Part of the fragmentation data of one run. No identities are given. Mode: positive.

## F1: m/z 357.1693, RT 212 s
m/z | 119.0497 | 91.0543 | 65.0387
Relative | 100 | 37 | 12

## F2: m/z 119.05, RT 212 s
m/z | 119.0496 | 91.0542 | 65.0386
Relative | 48 | 100 | 38

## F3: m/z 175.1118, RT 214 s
m/z | 175.1114 | 131.0858 | 119.0496 | 105.0702 | 91.0543 | 65.0386
Relative | 30 | 15 | 100 | 9 | 36 | 8

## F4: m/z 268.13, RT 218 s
m/z | 120.0526 | 119.0497 | 98.9839 | 92.0572 | 91.0543
Relative | 26 | 20 | 100 | 9 | 10

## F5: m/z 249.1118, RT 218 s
m/z | 161.0966 | 152.0712 | 119.0497 | 113.0601 | 111.0442 | 110.0608 | 95.0495 | 91.0543 | 67.0544 | 65.0386
Relative | 19 | 7 | 100 | 18 | 6 | 7 | 60 | 54 | 8 | 22

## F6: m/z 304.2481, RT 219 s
m/z | 199.1684 | 111.1164 | 69.0700 | 55.0547 | 53.0028
Relative | 15 | 100 | 77 | 10 | 5

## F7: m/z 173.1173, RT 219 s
m/z | 113.0600 | 95.0495 | 85.0649 | 71.0491 | 67.0544
Relative | 100 | 9 | 84 | 11 | 36

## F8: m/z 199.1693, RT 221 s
m/z | 158.1546 | 111.1163 | 69.0700 | 57.0700 | 55.0547 | 53.0027
Relative | 18 | 68 | 100 | 4 | 17 | 9

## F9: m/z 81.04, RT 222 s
m/z | 54.0344 | 53.9979
Relative | 100 | 46

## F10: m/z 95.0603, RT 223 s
m/z | 95.0600 | 54.0343 | 53.9977
Relative | 14 | 75 | 100

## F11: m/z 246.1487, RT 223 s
m/z | 246.1491 | 204.1027 | 186.0910 | 146.0604 | 111.0444 | 94.0652
Relative | 19 | 17 | 17 | 16 | 100 | 39

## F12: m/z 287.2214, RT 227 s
m/z | 111.1163 | 106.0733 | 105.0702 | 69.0700 | 55.0547 | 53.0027
Relative | 100 | 5 | 7 | 92 | 21 | 7

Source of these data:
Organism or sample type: Homo sapiens
MS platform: Q Exactive
Preparation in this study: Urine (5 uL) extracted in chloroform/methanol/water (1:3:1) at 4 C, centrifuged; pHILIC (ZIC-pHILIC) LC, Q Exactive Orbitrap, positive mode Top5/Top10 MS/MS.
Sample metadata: smoking: NonSmoker; extract: chloroform/methanol/water (1:3:1); method: pHILIC, Q Exactive, positive mode MS/MS; material: urine; clinical group: resistant hypertension patients
Data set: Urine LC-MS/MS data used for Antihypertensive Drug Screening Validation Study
